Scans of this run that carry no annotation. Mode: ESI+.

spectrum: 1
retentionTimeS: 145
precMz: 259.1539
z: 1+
peakList:
  54.9801: 43
  57.0090: 44
  80.9730: 41
  86.0060: 32
  99.0271: 25
  101.0300: 64
  111.0870: 71
  128.9701: 88
  135.1050: 29
  147.0280: 39
  158.9550: 87
  166.8580: 41
  174.9940: 88
  185.0010: 31
  196.9941: 48
  212.9691: 60
  215.0531: 100
  241.0110: 53

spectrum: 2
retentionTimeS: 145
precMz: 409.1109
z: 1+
peakList:
  70.9310: 35
  135.1470: 38
  166.1090: 41
  189.2040: 39
  223.0640: 47
  228.9190: 52
  230.2160: 76
  269.7990: 60
  289.0320: 75
  306.2560: 37
  312.7700: 45
  325.2360: 55
  327.9420: 40
  336.0531: 100
  359.7180: 77
  365.2840: 44
  374.3621: 44
  401.2740: 49

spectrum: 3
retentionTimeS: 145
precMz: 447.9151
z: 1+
peakList:
  72.9280: 21
  91.0651: 21
  98.9910: 100
  148.9750: 28
  150.0960: 17
  166.8850: 23
  208.8381: 61
  211.0150: 26
  226.0000: 18
  318.7990: 27
  320.8531: 22
  343.0271: 23
  343.9940: 42
  360.0500: 31
  361.2291: 22
  361.9530: 81
  430.1320: 21
  430.8441: 17

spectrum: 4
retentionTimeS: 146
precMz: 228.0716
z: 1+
peakList:
  54.9491: 100
  55.9400: 41
  56.9540: 23
  59.9420: 16
  66.9251: 10
  68.9270: 16
  73.0150: 22
  73.9340: 8
  81.0541: 13
  83.0870: 55
  83.9661: 40
  88.1040: 12
  93.0980: 8
  95.0130: 19
  97.0170: 10
  109.0680: 14
  133.1030: 11
  210.1990: 19

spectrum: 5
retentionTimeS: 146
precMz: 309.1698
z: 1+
peakList:
  56.9520: 14
  59.0321: 100
  82.9910: 3
  91.0041: 3
  99.0381: 4
  104.9671: 4
  117.1091: 9
  118.9281: 3
  120.9530: 3
  123.0690: 17
  133.1081: 2
  137.1630: 4
  161.0010: 3
  174.9710: 5
  213.1020: 3
  255.0950: 3
  291.2470: 5
  292.2130: 2

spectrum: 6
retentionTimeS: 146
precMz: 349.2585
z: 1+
peakList:
  57.0251: 11
  58.9241: 3
  81.0800: 6
  99.0090: 6
  99.9750: 4
  111.1361: 4
  115.0530: 3
  121.0111: 5
  133.0770: 4
  147.0520: 100
  148.9410: 17
  161.0851: 5
  163.0400: 6
  168.9971: 3
  209.1771: 5
  228.9630: 12
  313.1680: 5
  331.0781: 10

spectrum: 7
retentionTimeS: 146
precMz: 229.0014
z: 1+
peakList:
  56.9470: 49
  69.0271: 30
  85.0440: 34
  100.1400: 97
  101.0730: 60
  107.0610: 24
  108.0160: 100
  108.9600: 63
  111.0160: 24
  113.0670: 23
  130.0630: 23
  135.1050: 38
  147.9491: 32
  184.1010: 58
  193.9891: 22
  195.1541: 43
  201.9841: 39
  212.0080: 27

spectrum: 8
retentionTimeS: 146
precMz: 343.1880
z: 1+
peakList:
  56.9621: 18
  73.0111: 35
  75.0840: 12
  90.9871: 60
  99.0521: 21
  105.1120: 63
  111.0230: 15
  124.9380: 14
  136.9781: 11
  161.0190: 11
  163.0121: 100
  173.1230: 10
  202.1201: 17
  220.0880: 46
  233.1720: 9
  241.1190: 9
  325.1080: 42
  326.9710: 9

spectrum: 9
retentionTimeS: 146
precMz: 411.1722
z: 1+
peakList:
  124.9830: 25
  217.0320: 15
  230.9001: 19
  233.2621: 16
  265.0330: 17
  292.7981: 20
  325.0370: 39
  326.9330: 100
  327.3080: 71
  350.9780: 20
  351.2930: 16
  358.7501: 15
  366.8900: 16
  368.9861: 53
  373.0201: 24
  375.3160: 16
  383.3270: 25
  393.2580: 16

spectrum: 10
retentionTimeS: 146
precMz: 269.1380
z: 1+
peakList:
  42.9711: 4
  54.9631: 34
  55.9580: 10
  56.9720: 22
  57.9380: 5
  68.9470: 4
  71.0320: 11
  80.9900: 6
  99.0520: 100
  99.9620: 42
  110.9820: 5
  124.9821: 4
  158.1420: 28
  164.1381: 5
  170.0490: 5
  216.1061: 6
  223.1481: 5
  252.1281: 9

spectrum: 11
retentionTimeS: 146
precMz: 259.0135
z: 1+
peakList:
  56.9750: 54
  69.0520: 32
  80.9471: 42
  83.1120: 35
  99.0860: 39
  100.9330: 39
  110.9850: 73
  129.0910: 72
  130.1430: 32
  135.1051: 35
  142.1151: 30
  147.1580: 45
  156.9430: 32
  185.1000: 48
  189.1111: 48
  212.9980: 39
  214.9440: 100
  241.0650: 48

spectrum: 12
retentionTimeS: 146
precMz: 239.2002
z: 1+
peakList:
  56.9440: 24
  59.0360: 11
  68.9580: 11
  71.0270: 11
  73.0410: 22
  83.1141: 9
  88.9380: 32
  91.0380: 62
  95.0760: 23
  97.0170: 10
  105.0531: 37
  109.0990: 11
  123.0681: 31
  133.0421: 12
  137.0330: 9
  148.9851: 9
  162.9951: 15
  221.0650: 100

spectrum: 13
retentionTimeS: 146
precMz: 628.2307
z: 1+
peakList:
  148.9721: 45
  221.0961: 33
  223.0510: 100
  225.0341: 32
  226.0780: 28
  226.7460: 25
  227.0940: 71
  238.9951: 30
  240.2721: 34
  240.9330: 28
  241.2780: 39
  295.8300: 31
  296.9821: 41
  299.1551: 29
  301.1210: 28
  303.1790: 36
  371.0271: 47
  373.1570: 27

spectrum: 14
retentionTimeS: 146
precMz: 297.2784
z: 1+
peakList:
  54.9270: 16
  57.0191: 27
  68.9980: 10
  71.0370: 10
  72.9941: 19
  81.1010: 9
  83.0490: 10
  91.0460: 22
  93.0840: 7
  111.0231: 7
  121.0541: 7
  225.0040: 33
  225.9530: 26
  227.0110: 100
  229.0490: 10
  279.2450: 7
  280.8751: 9
  283.0290: 18

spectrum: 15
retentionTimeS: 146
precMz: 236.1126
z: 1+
peakList:
  56.9510: 50
  58.9490: 79
  93.0240: 37
  95.0450: 90
  105.0521: 56
  109.0890: 49
  111.0941: 36
  121.0360: 38
  134.9661: 40
  137.0301: 54
  141.0330: 57
  141.8780: 41
  159.0621: 47
  177.1301: 39
  179.0420: 64
  191.0620: 43
  219.0530: 50
  220.0690: 100

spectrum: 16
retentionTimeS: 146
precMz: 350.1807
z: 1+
peakList:
  70.9771: 26
  99.0360: 28
  99.9710: 15
  108.9350: 16
  123.0760: 16
  143.0170: 39
  145.0430: 13
  146.9610: 31
  147.9990: 16
  171.0990: 100
  201.1030: 14
  209.1000: 52
  229.0370: 31
  229.9990: 16
  277.9711: 16
  281.7721: 14
  306.1300: 15
  331.9860: 27

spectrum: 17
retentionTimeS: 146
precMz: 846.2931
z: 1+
peakList:
  168.9861: 18
  210.9581: 21
  224.8791: 75
  238.2730: 18
  239.0681: 100
  294.9160: 71
  299.0081: 20
  351.9490: 19
  445.1140: 18
  484.8740: 27
  548.2130: 35
  588.0750: 24
  616.6240: 22
  622.4100: 24
  645.1360: 28
  722.8770: 24
  738.6610: 18
  775.4590: 32

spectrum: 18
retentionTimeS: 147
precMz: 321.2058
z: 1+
peakList:
  56.9721: 8
  70.9780: 13
  80.9870: 10
  83.0560: 11
  98.9740: 100
  109.0520: 16
  120.8920: 27
  123.1580: 11
  135.0600: 9
  139.0560: 9
  148.9660: 14
  173.0270: 10
  184.8910: 21
  223.1581: 11
  227.0791: 13
  233.1621: 13
  293.0311: 10
  303.0440: 21

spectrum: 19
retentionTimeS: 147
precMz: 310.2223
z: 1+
peakList:
  56.9690: 24
  58.9631: 76
  60.0390: 17
  71.0480: 5
  87.0231: 11
  94.9041: 7
  101.0500: 100
  123.1270: 15
  130.9520: 9
  158.9891: 5
  165.0281: 6
  189.1220: 6
  191.1480: 10
  228.2220: 7
  254.0850: 7
  264.9240: 15
  265.3150: 8
  268.2110: 5

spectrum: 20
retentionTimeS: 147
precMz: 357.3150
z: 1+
peakList:
  57.0060: 24
  73.0550: 76
  75.0470: 34
  91.0630: 82
  99.0471: 46
  111.0091: 18
  115.0880: 31
  123.1640: 14
  187.2101: 15
  250.0000: 18
  263.1090: 22
  270.9281: 15
  285.1190: 31
  285.9531: 33
  287.0430: 100
  321.9010: 17
  325.0090: 26
  339.1770: 17

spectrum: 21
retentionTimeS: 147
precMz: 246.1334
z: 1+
peakList:
  68.9300: 54
  73.0690: 7
  80.9231: 7
  83.0741: 9
  85.9930: 6
  96.9530: 16
  98.9841: 6
  100.9380: 6
  109.0670: 16
  110.9611: 14
  115.0611: 100
  123.1081: 7
  151.0680: 8
  161.9010: 28
  169.0451: 7
  189.9651: 7
  204.1471: 8
  217.9601: 12

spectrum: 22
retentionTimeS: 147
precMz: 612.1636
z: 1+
peakList:
  73.0301: 12
  74.9680: 8
  221.0980: 10
  223.0231: 9
  239.0640: 11
  239.9541: 8
  240.9811: 9
  286.7331: 9
  298.8440: 9
  299.2870: 8
  300.0020: 15
  300.8921: 8
  355.0970: 67
  356.0750: 35
  357.0881: 100
  415.1660: 8
  417.0811: 18
  420.8850: 11

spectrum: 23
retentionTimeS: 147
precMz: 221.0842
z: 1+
peakList:
  72.9731: 21
  74.9630: 4
  81.1061: 3
  91.0500: 15
  92.0251: 3
  93.0610: 7
  95.1161: 3
  105.0561: 3
  107.0841: 4
  109.0720: 4
  121.1540: 5
  122.9830: 3
  135.1060: 3
  149.0350: 100
  163.0201: 4
  176.9450: 8
  205.0750: 5
  209.0050: 8

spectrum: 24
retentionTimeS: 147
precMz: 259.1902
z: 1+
peakList:
  54.9310: 25
  95.0380: 30
  99.0790: 51
  101.0050: 39
  105.1330: 24
  111.0380: 54
  121.1061: 24
  128.0241: 23
  128.9780: 47
  139.1021: 25
  158.9140: 64
  166.8860: 40
  174.9961: 35
  196.9610: 29
  212.9200: 30
  215.0910: 100
  217.0091: 43
  241.1431: 39

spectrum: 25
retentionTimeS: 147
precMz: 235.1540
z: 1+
peakList:
  56.9660: 100
  81.0320: 4
  95.1251: 5
  100.9781: 4
  105.1040: 3
  109.0740: 3
  119.1310: 3
  123.0421: 6
  133.1021: 4
  147.1130: 3
  161.0790: 4
  173.9490: 3
  175.0580: 5
  176.9691: 4
  179.0511: 86
  189.0311: 3
  217.0710: 5
  218.0900: 4

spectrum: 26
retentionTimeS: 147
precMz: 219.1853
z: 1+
peakList:
  76.9781: 19
  95.1060: 100
  105.0370: 14
  141.0251: 34

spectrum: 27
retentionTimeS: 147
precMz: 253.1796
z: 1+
peakList:
  56.9650: 62
  66.9271: 25
  80.9730: 41
  93.0450: 42
  95.0540: 74
  97.9151: 25
  99.0571: 100
  120.9041: 40
  136.0451: 32
  140.9071: 70
  152.1131: 30
  198.0540: 67
  209.0470: 57
  225.8880: 32
  226.2080: 39
  230.9601: 38
  235.8221: 53
  236.1850: 58

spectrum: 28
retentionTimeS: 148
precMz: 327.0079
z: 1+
peakList:
  57.0400: 10
  70.8870: 7
  73.0430: 6
  91.0920: 8
  98.9321: 39
  154.0890: 5
  165.0100: 4
  184.0931: 6
  216.0161: 4
  221.0710: 68
  225.0961: 27
  226.9401: 5
  229.0090: 7
  233.9591: 6
  236.8920: 4
  239.0531: 100
  256.1890: 5
  286.0141: 5

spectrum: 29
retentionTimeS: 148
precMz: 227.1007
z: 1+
peakList:
  54.9361: 100
  56.9931: 4
  69.0500: 4
  71.0530: 2
  72.9841: 23
  83.0881: 50
  85.0130: 2
  90.9830: 3
  94.9840: 4
  109.0360: 3
  110.9570: 2
  121.1011: 5
  209.0771: 10

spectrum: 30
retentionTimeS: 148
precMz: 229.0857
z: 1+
peakList:
  54.9361: 14
  69.0440: 20
  81.0790: 5
  83.0920: 6
  88.1060: 12
  93.0610: 5
  95.0380: 9
  100.1180: 100
  100.9790: 7
  105.0800: 6
  108.0540: 62
  109.0500: 8
  114.1220: 14
  115.0910: 9
  122.9270: 4
  142.1241: 4
  150.9411: 7
  169.1110: 4

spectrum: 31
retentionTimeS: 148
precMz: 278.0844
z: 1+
peakList:
  59.9580: 100
  94.9241: 7
  101.0640: 10
  107.0660: 7
  118.9651: 8
  122.9530: 9
  156.9461: 7
  160.0371: 16
  162.9421: 7
  170.9181: 8
  183.1830: 9
  204.1891: 10
  219.1851: 16
  221.9520: 18
  222.2671: 7
  235.9810: 10
  239.0911: 7
  259.9521: 12

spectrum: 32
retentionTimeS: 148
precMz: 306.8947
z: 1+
peakList:
  80.8720: 6
  88.0650: 6
  90.9620: 34
  95.1010: 4
  98.9380: 4
  121.0350: 100
  133.0871: 6
  141.0520: 4
  148.9360: 6
  170.7961: 6
  173.1050: 5
  188.9810: 5
  191.1550: 8
  202.9520: 4
  213.0000: 39
  251.2941: 7
  278.7750: 4
  288.9800: 25

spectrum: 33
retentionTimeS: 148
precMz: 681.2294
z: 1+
peakList:
  149.0550: 100
  167.1220: 53
  221.0070: 62
  225.0570: 62
  238.9760: 35
  244.7790: 21
  283.0881: 23
  298.7940: 24
  369.0881: 24
  429.4860: 24
  445.0700: 24
  498.4271: 20
  545.0030: 23
  548.1380: 32
  565.6010: 29
  593.2770: 24
  594.6301: 30
  637.2030: 22

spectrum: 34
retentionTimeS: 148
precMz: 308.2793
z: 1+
peakList:
  56.9180: 17
  59.0131: 100
  71.0430: 2
  72.9671: 2
  80.9280: 3
  85.0670: 3
  95.1290: 3
  99.0011: 3
  101.1331: 2
  108.9800: 3
  116.9641: 5
  123.1340: 14
  137.1451: 3
  165.0810: 2
  175.1341: 3
  217.2591: 2
  263.1290: 2
  290.9980: 6

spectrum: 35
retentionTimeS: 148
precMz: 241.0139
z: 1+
peakList:
  54.9930: 31
  57.0060: 47
  69.0290: 27
  71.0130: 25
  83.0541: 20
  85.9700: 18
  94.9721: 19
  97.1210: 18
  100.1400: 23
  109.0191: 23
  111.0590: 18
  113.9841: 19
  158.9230: 21
  196.9971: 60
  212.8251: 19
  213.2080: 18
  223.1120: 41
  241.0170: 100

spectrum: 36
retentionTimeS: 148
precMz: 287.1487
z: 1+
peakList:
  54.9500: 22
  56.9950: 13
  63.0090: 10
  72.9341: 13
  97.0941: 11
  99.0171: 100
  111.1291: 42
  125.0360: 15
  134.9980: 9
  161.0500: 16
  162.0021: 9
  162.8500: 11
  187.2160: 9
  212.9590: 11
  215.0721: 15
  224.9940: 9
  229.0761: 12
  269.0530: 23

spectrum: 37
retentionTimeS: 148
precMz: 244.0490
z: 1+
peakList:
  54.9971: 75
  56.9640: 5
  72.9791: 21
  83.0430: 100
  84.9390: 6
  97.0610: 4
  112.0331: 4
  121.0421: 3
  123.1340: 3
  129.9961: 4
  141.0620: 4
  159.9790: 19
  162.0910: 3
  163.0400: 4
  170.0531: 3
  180.1510: 5
  216.0421: 13
  226.1310: 8

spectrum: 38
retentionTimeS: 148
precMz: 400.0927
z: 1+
peakList:
  56.9760: 92
  57.9260: 51
  71.0430: 51
  72.0201: 56
  82.9980: 87
  87.9611: 71
  101.1050: 83
  110.9961: 100
  112.0680: 64
  147.1331: 53
  198.9120: 93
  200.0331: 87
  214.0050: 64
  215.2400: 39
  241.1350: 44
  259.1480: 92
  347.3351: 58
  382.0210: 43

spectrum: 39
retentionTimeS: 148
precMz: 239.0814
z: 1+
peakList:
  44.9150: 53
  56.9890: 27
  59.0410: 15
  68.9830: 19
  73.0860: 37
  81.0911: 16
  82.9861: 11
  85.0891: 11
  89.0130: 39
  91.0230: 61
  95.0480: 19
  105.0240: 46
  119.0540: 11
  123.1231: 29
  132.9791: 14
  162.9590: 12
  193.0940: 11
  221.0741: 100

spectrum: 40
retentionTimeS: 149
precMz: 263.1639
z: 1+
peakList:
  64.8871: 34
  71.0051: 45
  81.0281: 49
  95.0660: 66
  109.0560: 78
  123.0560: 47
  132.9820: 43
  137.0340: 47
  147.1231: 33
  149.0111: 45
  150.9570: 33
  161.0580: 87
  163.1530: 41
  206.9771: 59
  217.0830: 38
  220.9950: 37
  244.9440: 100
  245.2880: 77

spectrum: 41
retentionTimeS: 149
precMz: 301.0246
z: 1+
peakList:
  56.9650: 32
  104.8830: 22
  113.0990: 52
  126.1160: 29
  164.8481: 38
  171.0290: 24
  173.1761: 36
  178.1451: 21
  210.9800: 46
  213.1650: 50
  215.8271: 34
  217.2091: 25
  219.1341: 22
  241.9831: 100
  245.1301: 23
  254.7340: 24
  255.1270: 64
  283.1590: 80

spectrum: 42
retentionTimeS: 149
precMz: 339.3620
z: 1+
peakList:
  56.9860: 100
  69.0591: 49
  71.0830: 34
  84.9991: 78
  95.1081: 22
  97.0550: 50
  100.9751: 49
  111.0541: 41
  121.0081: 25
  123.1161: 42
  132.9801: 19
  209.2500: 27
  210.9460: 37
  247.0440: 31
  251.1201: 36
  275.1771: 26
  321.2090: 21
  322.2990: 20

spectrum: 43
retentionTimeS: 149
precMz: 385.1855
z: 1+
peakList:
  73.0090: 23
  90.9881: 16
  148.9980: 16
  166.9670: 25
  168.0190: 16
  221.0511: 29
  222.0610: 44
  225.0690: 89
  226.0161: 100
  227.0520: 16
  228.0010: 16
  239.0830: 43
  239.8170: 12
  240.2370: 39
  244.9720: 23
  296.1370: 25
  299.0430: 20
  299.9490: 25

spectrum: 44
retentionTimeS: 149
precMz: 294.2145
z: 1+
peakList:
  56.9690: 5
  58.9641: 5
  72.9921: 25
  74.0021: 10
  86.9640: 7
  91.0630: 30
  92.0320: 10
  93.0321: 2
  222.0880: 2
  225.0470: 41
  226.0290: 100
  226.9030: 6
  228.0790: 8
  229.9160: 3
  250.1521: 2

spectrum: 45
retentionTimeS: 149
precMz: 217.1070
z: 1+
peakList:
  77.0640: 19
  95.0571: 100
  105.0311: 15
  141.0130: 34

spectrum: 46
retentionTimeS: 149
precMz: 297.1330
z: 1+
peakList:
  54.9061: 32
  57.0420: 26
  68.9710: 15
  73.0100: 29
  73.9350: 21
  81.0320: 15
  87.0701: 32
  91.0900: 38
  93.0410: 19
  97.0180: 19
  98.9761: 30
  226.0000: 48
  227.1180: 66
  228.0590: 100
  229.0761: 16
  230.0560: 16
  231.8841: 15
  245.1410: 16

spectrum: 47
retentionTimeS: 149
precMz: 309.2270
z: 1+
peakList:
  56.9260: 7
  58.8960: 4
  68.9791: 3
  72.9800: 20
  83.1150: 2
  85.0650: 2
  91.0480: 15
  95.0051: 2
  97.0520: 4
  125.0571: 2
  209.1651: 4
  211.0210: 2
  221.0341: 64
  224.9691: 35
  226.8520: 3
  227.1950: 3
  239.0421: 100
  292.9630: 3

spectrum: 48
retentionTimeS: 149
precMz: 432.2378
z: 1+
peakList:
  56.9941: 29
  71.0000: 49
  85.0900: 31
  86.0690: 9
  99.0890: 100
  119.1020: 29
  120.0701: 7
  135.0320: 23
  149.0510: 45
  170.9010: 7
  192.0181: 8
  208.9720: 18
  272.0560: 11
  322.9080: 11
  362.8380: 8
  370.7420: 7
  415.0481: 10
  415.3551: 14

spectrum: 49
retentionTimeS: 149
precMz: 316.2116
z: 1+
peakList:
  56.9811: 83
  71.0460: 52
  82.0561: 33
  83.0770: 43
  91.0950: 88
  92.1090: 42
  99.0490: 43
  110.9930: 36
  121.1010: 38
  139.1840: 63
  140.0661: 53
  150.0900: 40
  200.9710: 43
  203.0881: 73
  204.1860: 78
  215.9340: 100
  227.0660: 40
  263.1021: 53

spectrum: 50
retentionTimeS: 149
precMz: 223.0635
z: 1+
peakList:
  56.9380: 11
  68.9640: 9
  79.0591: 33
  81.0721: 89
  83.0990: 6
  92.9080: 3
  95.0270: 12
  97.0640: 4
  99.0070: 7
  105.0421: 100
  123.0331: 7
  137.0671: 3
  146.9821: 17
  151.0280: 5
  179.0001: 4
  197.0800: 6
  207.2220: 4
  208.9391: 7

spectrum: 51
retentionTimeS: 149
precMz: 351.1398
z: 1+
peakList:
  57.0200: 11
  58.9080: 21
  64.9631: 11
  94.9570: 9
  101.0461: 100
  117.0700: 7
  128.9691: 9
  149.0150: 8
  164.1761: 7
  169.0871: 9
  171.1790: 16
  219.2560: 9
  228.0370: 37
  245.9161: 8
  248.9321: 9
  249.3130: 8
  293.1350: 23
  332.9310: 13

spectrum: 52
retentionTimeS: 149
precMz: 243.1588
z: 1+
peakList:
  54.9370: 100
  56.9570: 50
  83.1191: 19
  95.0710: 27
  102.1210: 25
  105.0670: 32
  109.0551: 22
  112.9190: 27
  123.1080: 23
  128.1411: 20
  141.9960: 24
  145.1161: 29
  148.9721: 31
  172.9980: 39
  182.9260: 27
  187.1221: 63
  200.9971: 28
  202.0080: 34

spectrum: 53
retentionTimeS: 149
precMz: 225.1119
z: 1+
peakList:
  54.9380: 100
  57.0420: 5
  68.9900: 4
  79.0260: 13
  81.0360: 33
  83.0490: 2
  95.0811: 5
  97.0870: 3
  99.0850: 4
  105.0210: 43
  109.0511: 3
  123.0151: 3
  137.0660: 2
  147.0270: 7
  165.1191: 3
  197.1150: 4
  207.1241: 2
  208.9330: 4

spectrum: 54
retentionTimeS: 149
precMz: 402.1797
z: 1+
peakList:
  73.0681: 14
  99.0640: 100
  100.0820: 45
  149.0660: 28
  150.0551: 15
  167.0261: 20
  171.0450: 33
  221.1001: 35
  222.1550: 42
  225.0140: 67
  225.9810: 92
  239.1071: 39
  240.0661: 63
  295.1211: 21
  296.1471: 78
  299.2810: 18
  300.0391: 25
  313.9750: 21

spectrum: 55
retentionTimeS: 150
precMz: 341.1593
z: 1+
peakList:
  54.9320: 15
  56.9551: 5
  66.9290: 2
  73.0451: 68
  81.0901: 4
  91.0201: 59
  95.0991: 3
  99.0330: 100
  134.9250: 2
  146.9570: 3
  184.9070: 6
  225.1400: 4
  241.0521: 2
  262.8600: 2
  269.0251: 4
  285.2550: 2
  323.2030: 3
  325.0030: 21

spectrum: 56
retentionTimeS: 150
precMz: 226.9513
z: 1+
peakList:
  54.9810: 100
  56.9620: 3
  68.9980: 3
  73.0270: 19
  83.0970: 50
  84.9970: 2
  91.0180: 2
  95.1030: 3
  99.1190: 2
  107.0510: 3
  109.0610: 3
  121.0250: 4
  123.0981: 5
  209.2141: 9

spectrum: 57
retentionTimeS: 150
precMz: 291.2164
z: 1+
peakList:
  56.9010: 52
  58.9980: 21
  69.0020: 20
  81.0360: 26
  95.0231: 20
  99.0690: 14
  101.1321: 14
  105.0460: 19
  109.0750: 20
  121.0300: 100
  137.1190: 23
  147.0200: 20
  149.1040: 19
  175.0880: 18
  179.0511: 16
  197.0460: 33
  272.9350: 15
  273.3291: 17

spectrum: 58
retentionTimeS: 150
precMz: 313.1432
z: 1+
peakList:
  54.9550: 78
  56.9570: 56
  71.0560: 30
  81.0120: 53
  82.0790: 17
  91.0080: 100
  92.0540: 62
  93.0620: 39
  97.0240: 22
  121.0601: 64
  139.0591: 94
  149.0421: 69
  149.9280: 28
  151.0121: 26
  185.0010: 32
  203.0670: 79
  225.0170: 27
  226.1430: 78

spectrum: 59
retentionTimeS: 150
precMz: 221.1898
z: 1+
peakList:
  56.9180: 3
  73.0001: 54
  75.0671: 3
  80.9970: 2
  91.0181: 100
  92.9770: 3
  95.0311: 16
  105.0051: 5
  137.0780: 4
  143.0010: 5
  161.0990: 4
  179.0470: 3
  207.0600: 3

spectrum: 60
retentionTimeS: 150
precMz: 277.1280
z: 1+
peakList:
  57.0380: 39
  95.1051: 9
  99.0291: 11
  109.1270: 13
  123.0541: 11
  133.0130: 14
  137.0640: 10
  156.9561: 39
  159.0730: 11
  161.1130: 10
  171.0960: 14
  177.0560: 10
  179.0890: 15
  182.8930: 12
  219.0860: 11
  221.1750: 23
  235.1640: 100
  259.1560: 14

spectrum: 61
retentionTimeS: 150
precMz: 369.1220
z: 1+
peakList:
  71.0400: 17
  73.0400: 74
  74.0100: 21
  91.0740: 66
  92.0430: 21
  101.0030: 35
  110.9940: 63
  112.0070: 24
  129.0600: 72
  130.0140: 37
  147.0310: 36
  167.0510: 22
  285.0580: 33
  285.9360: 100
  300.0660: 17
  300.9850: 18
  302.0890: 27
  356.0990: 53

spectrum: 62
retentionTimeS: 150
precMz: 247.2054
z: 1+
peakList:
  54.9370: 28
  71.0451: 23
  81.0530: 23
  86.0091: 29
  100.0780: 28
  109.0540: 44
  115.0341: 40
  116.0360: 37
  145.0860: 46
  149.1821: 20
  161.0150: 24
  163.0151: 34
  173.0040: 25
  177.0860: 38
  187.1481: 32
  201.0611: 32
  223.9770: 100
  228.9660: 68

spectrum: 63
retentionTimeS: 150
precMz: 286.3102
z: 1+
peakList:
  56.9911: 100
  67.0541: 27
  71.0800: 45
  95.1101: 27
  111.0690: 37
  125.0020: 24
  140.8260: 24
  142.8850: 27
  144.9751: 90
  160.9850: 29
  163.0180: 74
  166.8550: 23
  216.8620: 39
  219.0190: 84
  226.2270: 37
  244.9331: 35
  251.1951: 23
  263.0970: 31

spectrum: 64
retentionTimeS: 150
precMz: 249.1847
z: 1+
peakList:
  56.8941: 89
  58.9951: 97
  81.0120: 38
  83.9050: 26
  84.9571: 24
  87.0040: 34
  88.0221: 46
  91.0341: 65
  93.0890: 30
  99.0830: 27
  101.0500: 51
  118.0610: 30
  119.0920: 36
  162.0850: 47
  194.1541: 74
  203.9281: 91
  222.1010: 36
  231.9700: 100

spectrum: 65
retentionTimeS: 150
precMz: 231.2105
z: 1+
peakList:
  56.9540: 42
  68.9150: 37
  81.0651: 69
  95.0340: 32
  107.0830: 33
  109.0641: 45
  111.0960: 36
  119.0541: 45
  121.0811: 100
  128.8950: 30
  133.1280: 41
  146.9321: 56
  170.0740: 50
  171.0291: 32
  175.1900: 44
  184.9741: 47
  189.1231: 38
  213.0840: 82

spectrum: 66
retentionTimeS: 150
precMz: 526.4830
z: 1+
peakList:
  100.1390: 100
  142.1051: 11
  223.2700: 11
  225.9591: 10
  326.2780: 10
  362.4160: 12
  378.2540: 10
  385.4120: 12
  410.7960: 10
  449.3091: 12
  453.8380: 16
  459.3311: 11
  463.4771: 12
  466.1630: 14
  468.1220: 14
  469.9400: 15
  476.4531: 22
  508.3290: 11

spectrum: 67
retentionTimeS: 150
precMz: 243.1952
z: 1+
peakList:
  54.9410: 100
  57.0110: 42
  85.0800: 22
  98.9980: 15
  102.1350: 20
  105.0860: 17
  113.0870: 37
  123.0141: 18
  126.9901: 19
  161.0500: 22
  173.1250: 17
  183.1530: 20
  187.0890: 27
  196.9680: 14
  201.2361: 31
  202.0831: 22
  207.1370: 18
  215.1221: 15

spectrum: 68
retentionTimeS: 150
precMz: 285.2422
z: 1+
peakList:
  54.9390: 45
  56.9670: 44
  62.9990: 27
  66.9590: 22
  85.0011: 20
  88.0110: 56
  88.9950: 33
  95.0670: 24
  98.9410: 88
  142.0820: 100
  143.0580: 89
  144.0190: 94
  160.0330: 69
  160.8010: 22
  229.1501: 24
  266.9730: 21
  268.8621: 59
  270.9890: 24

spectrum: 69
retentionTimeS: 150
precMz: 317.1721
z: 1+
peakList:
  69.0031: 60
  81.0211: 78
  95.1110: 77
  97.0441: 86
  105.1451: 58
  107.0101: 64
  109.0950: 51
  121.0660: 50
  123.1450: 68
  135.1741: 97
  141.0850: 50
  153.0231: 100
  159.0690: 50
  227.2280: 50
  253.0320: 70
  256.9720: 53
  271.1610: 76
  299.1550: 61

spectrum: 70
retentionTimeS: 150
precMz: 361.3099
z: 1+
peakList:
  56.9780: 14
  66.8881: 14
  99.1230: 29
  100.1390: 22
  101.0540: 14
  129.0340: 96
  133.1300: 14
  135.0960: 13
  141.8700: 19
  162.8281: 18
  184.9400: 46
  188.9960: 26
  202.9171: 19
  236.0580: 23
  289.0720: 15
  298.8660: 14
  316.1030: 15
  343.1530: 100

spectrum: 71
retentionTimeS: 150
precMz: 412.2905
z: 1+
peakList:
  58.9690: 33
  87.0810: 100
  100.0431: 60
  101.0931: 16
  141.9521: 15
  163.9380: 11
  175.0020: 11
  217.0741: 15
  282.9581: 15
  294.1090: 19
  302.8080: 14
  312.1611: 16
  325.0271: 13
  326.2660: 17
  326.8961: 27
  328.1241: 21
  340.2090: 13
  384.2530: 19

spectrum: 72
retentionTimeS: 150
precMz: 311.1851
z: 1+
peakList:
  56.9530: 10
  69.0131: 4
  71.0610: 3
  73.0370: 18
  83.0421: 3
  91.0490: 16
  94.9380: 3
  97.1270: 4
  123.0421: 2
  125.0570: 2
  135.0800: 3
  208.9581: 3
  216.9691: 2
  221.0450: 67
  225.0440: 37
  226.9670: 5
  239.0140: 100
  293.1700: 3

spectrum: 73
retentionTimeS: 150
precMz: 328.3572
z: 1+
peakList:
  56.9750: 12
  68.9780: 5
  70.8850: 8
  72.9630: 9
  85.0080: 8
  91.0440: 13
  95.0661: 4
  99.0120: 10
  111.0131: 5
  141.9230: 4
  149.0090: 6
  156.0170: 4
  221.0450: 78
  225.0070: 25
  226.8360: 5
  234.0241: 4
  239.1290: 100
  251.9390: 8

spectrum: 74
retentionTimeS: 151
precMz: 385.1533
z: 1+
peakList:
  73.0330: 30
  90.9990: 22
  149.0541: 28
  167.0910: 18
  221.0450: 28
  223.1810: 41
  225.0741: 69
  226.0370: 27
  226.9530: 100
  239.0570: 41
  239.9860: 13
  241.0730: 44
  243.2520: 14
  245.9560: 14
  297.8760: 19
  298.8860: 17
  299.3201: 12
  301.0380: 21

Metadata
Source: Homo sapiens
MS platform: Orbitrap Eclipse
Material: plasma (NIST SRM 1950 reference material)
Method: MS/MS in quadrupole linear ion trap
Dataset: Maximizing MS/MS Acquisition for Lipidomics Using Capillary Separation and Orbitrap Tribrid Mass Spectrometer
